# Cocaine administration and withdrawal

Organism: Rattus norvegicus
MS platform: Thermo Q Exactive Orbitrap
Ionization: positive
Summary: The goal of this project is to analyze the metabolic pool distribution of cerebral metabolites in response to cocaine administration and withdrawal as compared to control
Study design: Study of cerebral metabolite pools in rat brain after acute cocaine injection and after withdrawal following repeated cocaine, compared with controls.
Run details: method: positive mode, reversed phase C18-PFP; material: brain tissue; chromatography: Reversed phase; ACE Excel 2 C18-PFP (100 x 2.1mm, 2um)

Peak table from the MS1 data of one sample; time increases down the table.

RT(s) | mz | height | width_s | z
64 | 170.1 | 7.6e6 | 2 | 1
64 | 998.0 | 2.5e5 | 2 | 1
64 | 203.2 | 1.1e5 | 2 | -
65 | 130.2 | 2.6e5 | 2 | -
65 | 185.0 | 1.6e5 | 3 | -
65 | 503.8 | 1.4e5 | 3 | -
65 | 169.1 | 1.3e6 | 3 | -
65 | 336.9 | 4.8e5 | 2 | 1
65 | 504.5 | 3.3e5 | 2 | -
65 | 672.4 | 2.9e5 | 2 | -
66 | 124.1 | 1.3e6 | 2 | -
66 | 656.6 | 1.0e5 | 2 | 1
66 | 153.1 | 2.4e7 | 2 | 1
66 | 488.5 | 2.6e5 | 2 | 1
66 | 304.8 | 2.3e5 | 1 | -
66 | 656.1 | 1.2e5 | 3 | 1
67 | 150.1 | 2.2e6 | 2 | 1
67 | 198.1 | 8.7e5 | 2 | 1
67 | 102.2 | 2.4e5 | 28 | -
67 | 990.2 | 1.1e5 | 2 | -
68 | 990.9 | 5.3e5 | 2 | 1
68 | 280.1 | 2.0e6 | 2 | 1
68 | 137.1 | 1.7e6 | 2 | 1
68 | 123.1 | 2.6e5 | 2 | -
68 | 230.2 | 1.6e5 | 2 | 1
68 | 258.1 | 1.2e5 | 2 | 1
69 | 114.2 | 7.9e5 | 2 | 1
72 | 166.1 | 1.7e5 | 7 | -
73 | 282.2 | 1.0e5 | 2 | -
73 | 658.1 | 2.7e5 | 3 | 1
74 | 739.4 | 3.3e5 | 3 | 1
74 | 658.7 | 1.4e5 | 2 | -
74 | 666.5 | 1.2e5 | 3 | 1
74 | 316.2 | 3.9e5 | 2 | 1
74 | 346.2 | 1.7e5 | 2 | 1
74 | 756.3 | 1.3e5 | 3 | 1
75 | 738.9 | 4.0e5 | 3 | -
75 | 747.4 | 2.1e5 | 3 | 1
75 | 828.4 | 2.0e5 | 2 | -
75 | 820.7 | 3.0e5 | 3 | 1
75 | 819.9 | 2.4e5 | 3 | -
75 | 829.1 | 2.0e5 | 2 | 1
75 | 819.4 | 1.4e5 | 2 | -
75 | 837.1 | 1.1e5 | 2 | -
76 | 901.8 | 2.9e5 | 2 | 1
76 | 202.2 | 2.5e5 | 2 | 1
76 | 896.0 | 1.0e5 | 2 | 1
76 | 153.1 | 8.1e5 | 2 | 1
76 | 901.0 | 3.1e5 | 2 | -
76 | 909.6 | 1.8e5 | 2 | 1
76 | 124.2 | 4.3e5 | 3 | -
76 | 259.1 | 4.2e5 | 2 | 1
76 | 107.2 | 2.8e5 | 2 | 1
76 | 139.0 | 2.7e5 | 2 | 1
76 | 982.1 | 2.1e5 | 2 | 1
76 | 312.1 | 1.3e5 | 3 | 1
76 | 990.8 | 1.3e5 | 4 | 1
77 | 330.7 | 1.9e5 | 1 | -
77 | 332.0 | 1.9e5 | 3 | 1
77 | 221.1 | 1.7e5 | 2 | -
77 | 391.0 | 1.6e5 | 2 | 1
77 | 225.1 | 4.8e6 | 2 | 1
77 | 130.1 | 7.1e5 | 2 | 1
77 | 241.2 | 5.1e5 | 9 | 1
77 | 353.7 | 2.7e5 | 2 | 1
77 | 223.1 | 2.7e5 | 2 | -
77 | 162.1 | 2.2e5 | 2 | -
78 | 147.0 | 1.8e5 | 2 | -
78 | 387.1 | 1.4e5 | 2 | 1
79 | 233.2 | 4.8e5 | 2 | 1
79 | 673.5 | 3.9e5 | 2 | 1
79 | 374.1 | 2.1e5 | 2 | -
79 | 222.1 | 1.8e5 | 3 | -
80 | 186.1 | 7.1e6 | 2 | 1
80 | 429.8 | 7.7e5 | 2 | 1
80 | 488.7 | 4.8e5 | 2 | 1
80 | 429.0 | 3.1e5 | 2 | -
80 | 375.0 | 1.4e5 | 2 | -
80 | 370.9 | 1.1e5 | 2 | 1
80 | 425.8 | 1.0e5 | 2 | 1
80 | 182.1 | 9.1e5 | 2 | 1
80 | 96.2 | 1.4e5 | 2 | -
80 | 190.1 | 1.1e5 | 3 | -
80 | 245.1 | 1.7e6 | 2 | 1
81 | 118.2 | 8.1e5 | 2 | -
81 | 326.1 | 1.3e5 | 2 | 1
82 | 196.1 | 5.5e5 | 2 | 1
82 | 386.9 | 1.7e5 | 2 | -
82 | 361.1 | 1.1e5 | 2 | 1
82 | 119.1 | 8.1e5 | 2 | 1
82 | 136.0 | 4.0e5 | 2 | 1
82 | 150.8 | 2.7e5 | 2 | -
82 | 174.2 | 1.3e5 | 2 | -
83 | 238.1 | 9.9e5 | 2 | 1
83 | 181.2 | 1.2e5 | 5 | -
83 | 145.2 | 1.7e5 | 18 | -
84 | 386.0 | 2.3e5 | 2 | -
84 | 357.1 | 1.2e5 | 2 | 1
84 | 164.1 | 1.6e5 | 2 | 1
85 | 135.1 | 1.5e5 | 2 | -
85 | 152.1 | 1.4e5 | 2 | -
86 | 312.8 | 1.3e5 | 2 | -
86 | 268.1 | 1.1e5 | 2 | -
87 | 132.1 | 2.9e7 | 2 | 1
87 | 262.9 | 9.2e5 | 2 | 1
87 | 537.9 | 3.5e5 | 2 | 1
87 | 262.1 | 2.2e5 | 2 | -
87 | 252.1 | 2.1e5 | 2 | -
87 | 86.2 | 1.5e5 | 2 | -
89 | 284.1 | 1.6e6 | 2 | 1
89 | 269.0 | 2.4e6 | 2 | 1
89 | 536.8 | 1.8e6 | 2 | 1
89 | 551.7 | 7.0e5 | 2 | 1
89 | 536.3 | 3.8e5 | 2 | -
89 | 402.7 | 1.8e6 | 2 | 1
89 | 698.8 | 1.3e5 | 2 | 1
90 | 135.1 | 2.6e7 | 2 | 1
90 | 399.8 | 8.7e5 | 2 | 1
90 | 402.1 | 2.6e5 | 3 | -
90 | 194.9 | 1.3e5 | 3 | -
90 | 265.9 | 7.4e5 | 2 | 1
90 | 265.2 | 3.5e5 | 2 | -
90 | 191.9 | 1.0e5 | 2 | -
91 | 132.2 | 2.7e7 | 2 | 1
91 | 262.9 | 7.7e5 | 2 | 1
91 | 262.2 | 1.6e5 | 2 | -
91 | 255.5 | 1.1e5 | 2 | -
93 | 159.1 | 6.7e5 | 1 | 1
93 | 253.0 | 1.2e5 | 1 | 1
94 | 126.1 | 3.6e5 | 2 | 1
94 | 310.2 | 4.3e5 | 6 | 1
94 | 95.6 | 1.1e5 | 4 | -
94 | 212.1 | 1.1e5 | 2 | -
95 | 294.1 | 3.3e6 | 2 | 1
95 | 180.2 | 5.1e5 | 2 | 1
96 | 288.1 | 3.1e5 | 2 | 1
96 | 371.1 | 2.6e5 | 2 | 1
97 | 285.0 | 2.5e5 | 2 | 1
98 | 183.1 | 2.5e5 | 2 | -
100 | 198.1 | 3.3e5 | 2 | 1
100 | 285.0 | 1.9e5 | 2 | 1
103 | 133.1 | 1.4e5 | 2 | -
103 | 209.1 | 2.9e6 | 2 | 1
103 | 298.0 | 1.3e5 | 2 | 1
103 | 243.3 | 1.2e5 | 2 | -
105 | 249.1 | 1.4e5 | 2 | -
109 | 251.1 | 1.1e5 | 3 | 1
109 | 239.1 | 1.3e5 | 2 | 1
109 | 413.9 | 1.2e5 | 2 | 1
110 | 174.1 | 2.1e7 | 2 | 1
110 | 347.0 | 6.6e5 | 2 | 1
110 | 360.2 | 2.0e5 | 2 | 1
110 | 96.1 | 2.0e5 | 6 | -
110 | 346.1 | 1.6e5 | 2 | -
110 | 172.3 | 1.3e5 | 2 | -
111 | 247.1 | 2.6e5 | 2 | 1
111 | 339.0 | 1.9e5 | 2 | 1
112 | 166.1 | 2.3e7 | 2 | 1
112 | 330.9 | 7.0e5 | 2 | 1
112 | 225.2 | 1.2e5 | 2 | -
112 | 330.2 | 1.1e5 | 2 | -
112 | 441.7 | 1.5e5 | 2 | 1
113 | 198.1 | 3.8e6 | 2 | 1
113 | 277.1 | 1.5e5 | 2 | 1
113 | 95.7 | 1.3e5 | 5 | -
114 | 328.1 | 1.3e6 | 3 | 1
114 | 360.2 | 2.3e5 | 2 | 1
115 | 428.7 | 2.1e5 | 2 | 1
117 | 269.1 | 8.3e5 | 2 | 1
117 | 519.9 | 5.3e5 | 2 | 1
117 | 196.0 | 4.5e5 | 2 | -
118 | 133.1 | 1.6e5 | 2 | -
118 | 150.1 | 1.2e5 | 2 | -
120 | 593.9 | 1.5e5 | 2 | 1
120 | 220.2 | 3.7e6 | 2 | 1
120 | 438.7 | 2.6e5 | 2 | 1
120 | 461.0 | 1.4e5 | 2 | 1
120 | 384.1 | 2.0e5 | 2 | -
122 | 358.0 | 1.2e6 | 2 | 1
122 | 374.9 | 8.4e5 | 2 | 1
122 | 714.9 | 2.2e5 | 2 | 1
122 | 316.3 | 1.6e5 | 2 | 1
123 | 95.6 | 1.2e5 | 5 | -
123 | 342.0 | 1.1e5 | 2 | 1
123 | 189.1 | 1.7e5 | 2 | 1
123 | 418.1 | 1.5e5 | 3 | -
123 | 212.1 | 1.1e5 | 2 | -
126 | 238.2 | 1.6e5 | 2 | -
126 | 403.1 | 1.7e5 | 2 | 1
127 | 162.1 | 2.3e5 | 3 | -
127 | 357.8 | 1.2e5 | 2 | 1
128 | 316.1 | 2.1e5 | 2 | 1
129 | 227.2 | 2.1e5 | 7 | -
129 | 186.1 | 1.1e5 | 19 | -
130 | 367.1 | 7.5e5 | 2 | 1
131 | 210.2 | 1.4e7 | 2 | 1
131 | 209.2 | 1.4e6 | 2 | -
131 | 419.0 | 4.6e5 | 2 | 1
131 | 196.1 | 3.2e5 | 2 | -
131 | 413.9 | 5.7e5 | 2 | 1
